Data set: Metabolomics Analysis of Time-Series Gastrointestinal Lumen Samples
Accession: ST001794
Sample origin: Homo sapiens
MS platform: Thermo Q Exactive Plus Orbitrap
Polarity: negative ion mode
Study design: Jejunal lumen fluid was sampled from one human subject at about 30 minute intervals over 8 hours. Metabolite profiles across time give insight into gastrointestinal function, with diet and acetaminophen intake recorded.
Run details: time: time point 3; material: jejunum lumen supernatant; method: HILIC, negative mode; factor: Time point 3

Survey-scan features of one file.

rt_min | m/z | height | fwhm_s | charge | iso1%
2.64 | 96.9585 | 9.8e4 | 11 | - | -
2.65 | 116.9268 | 4.5e5 | 2 | - | -
2.66 | 160.9339 | 2.0e5 | 20 | - | -
2.67 | 116.9268 | 4.6e5 | 1 | - | -
2.67 | 101.9321 | 3.2e5 | 3 | - | -
2.67 | 157.0490 | 1.1e5 | 4 | - | -
2.67 | 126.9342 | 8.5e4 | 7 | - | -
2.67 | 92.9263 | 7.9e4 | 15 | - | -
2.68 | 98.9375 | 1.3e5 | 2 | - | -
2.68 | 132.8662 | 4.0e5 | 8 | - | -
2.68 | 113.9246 | 8.5e4 | 15 | - | -
2.68 | 116.9268 | 4.6e5 | 3 | - | -
2.68 | 116.9192 | 1.7e5 | 5 | - | -
2.69 | 471.2404 | 2.8e5 | 13 | 1 | 28
2.69 | 134.8932 | 1.4e5 | 1 | - | -
2.69 | 160.9339 | 1.9e5 | 1 | - | -
2.72 | 98.9375 | 1.3e5 | 3 | - | -
2.72 | 246.9906 | 1.0e5 | 5 | - | -
2.73 | 116.9268 | 4.6e5 | 1 | - | -
2.73 | 85.0027 | 7.4e4 | 3 | - | -
2.74 | 213.8784 | 7.4e4 | 23 | - | -
2.75 | 89.0228 | 3.7e5 | 2 | - | -
2.75 | 101.9321 | 3.4e5 | 1 | - | -
2.76 | 116.9192 | 1.6e5 | 2 | - | -
2.76 | 61.9868 | 4.3e5 | 2 | - | -
2.76 | 132.8662 | 4.0e5 | 2 | - | -
2.76 | 101.9321 | 3.1e5 | 1 | - | -
2.76 | 568.2931 | 1.7e5 | 9 | 1 | 37
2.78 | 131.0333 | 1.2e5 | 1 | - | -
2.78 | 112.9840 | 3.9e5 | 2 | - | -
2.78 | 89.0228 | 3.9e5 | 2 | - | -
2.78 | 116.9269 | 4.6e5 | 1 | - | -
2.79 | 87.0071 | 7.7e4 | 10 | - | -
2.79 | 116.9192 | 1.9e5 | 1 | - | -
2.79 | 116.9269 | 4.9e5 | 2 | - | -
2.80 | 112.9840 | 4.0e5 | 1 | - | -
2.80 | 101.9321 | 3.2e5 | 2 | - | -
2.80 | 232.9749 | 1.0e5 | 6 | - | -
2.81 | 98.9375 | 1.3e5 | 6 | - | -
2.81 | 89.0228 | 4.4e5 | 4 | - | -
2.81 | 85.0027 | 7.8e4 | 4 | - | -
2.82 | 131.0333 | 4.2e5 | 4 | - | -
2.82 | 132.8662 | 4.1e5 | 4 | - | -
2.83 | 85.0027 | 9.0e4 | 19 | - | -
2.83 | 116.9268 | 4.6e5 | 1 | - | -
2.84 | 112.9839 | 3.9e5 | 2 | - | -
2.84 | 75.0071 | 7.9e4 | 9 | - | -
2.84 | 116.9192 | 1.7e5 | 2 | - | -
2.84 | 99.9241 | 9.7e4 | 11 | - | -
2.84 | 98.9375 | 1.4e5 | 2 | - | -
2.85 | 116.9192 | 1.9e5 | 1 | - | -
2.87 | 116.9269 | 4.6e5 | 3 | - | -
2.88 | 116.9192 | 1.7e5 | 2 | - | -
2.88 | 103.0384 | 1.6e5 | 4 | - | -
2.88 | 98.9375 | 1.4e5 | 1 | - | -
2.89 | 113.9246 | 8.2e4 | 1 | - | -
2.89 | 116.9192 | 2.0e5 | 2 | - | -
2.90 | 167.8351 | 5.4e5 | 25 | - | -
2.90 | 255.8211 | 1.8e5 | 22 | - | -
2.90 | 132.8662 | 4.7e5 | 4 | - | -
2.90 | 101.9321 | 4.2e5 | 6 | - | -
2.90 | 171.8299 | 3.2e5 | 25 | - | -
2.90 | 221.9015 | 2.2e5 | 6 | - | -
2.90 | 84.0075 | 2.0e5 | 20 | - | -
2.90 | 257.8181 | 1.8e5 | 22 | - | -
2.90 | 98.9375 | 1.7e5 | 2 | - | -
2.90 | 160.8404 | 1.1e5 | 34 | - | -
2.90 | 162.8375 | 1.0e5 | 33 | - | -
2.90 | 177.9115 | 8.4e4 | 4 | - | -
2.90 | 173.8273 | 8.4e4 | 26 | - | -
2.91 | 89.0228 | 5.3e5 | 4 | - | -
2.91 | 145.9220 | 1.2e5 | 109 | - | -
2.91 | 119.0304 | 3.4e5 | 2 | - | -
2.91 | 216.9603 | 9.1e4 | 5 | - | -
2.91 | 197.0080 | 9.0e4 | 4 | - | -
2.91 | 139.0366 | 8.6e4 | 4 | - | -
2.92 | 187.9403 | 5.3e5 | 18 | - | -
2.92 | 130.0493 | 4.3e5 | 2 | - | -
2.92 | 165.0177 | 2.7e5 | 9 | 1 | 10
2.92 | 87.0435 | 2.5e5 | 4 | - | -
2.92 | 98.9375 | 1.9e5 | 2 | - | -
2.92 | 195.0123 | 1.4e5 | 4 | - | -
2.92 | 229.9360 | 1.0e5 | 11 | - | -
2.92 | 118.0341 | 8.2e4 | 4 | - | -
2.93 | 134.8930 | 2.9e5 | 4 | - | -
2.93 | 133.0126 | 1.1e5 | 6 | - | -
2.94 | 101.9321 | 4.7e5 | 5 | - | -
2.94 | 173.9610 | 1.9e5 | 4 | - | -
2.94 | 265.1469 | 1.8e5 | 6 | 1 | 14
2.94 | 232.9302 | 1.8e5 | 11 | 1 | 21
2.94 | 102.9303 | 1.3e5 | 120 | 1 | 11
2.94 | 196.0237 | 8.1e4 | 7 | - | -
2.94 | 130.0493 | 4.4e5 | 2 | 1 | 5
2.94 | 311.1674 | 3.9e5 | 6 | - | -
2.94 | 325.1830 | 3.5e5 | 6 | 1 | 22
2.94 | 255.1128 | 2.5e5 | 9 | - | -
2.94 | 251.0114 | 2.1e5 | 3 | 2 | 26
2.94 | 245.0114 | 1.8e5 | 3 | 2 | 23
2.94 | 317.1129 | 1.7e5 | 7 | 1 | 17
2.94 | 266.0168 | 1.6e5 | 4 | - | -
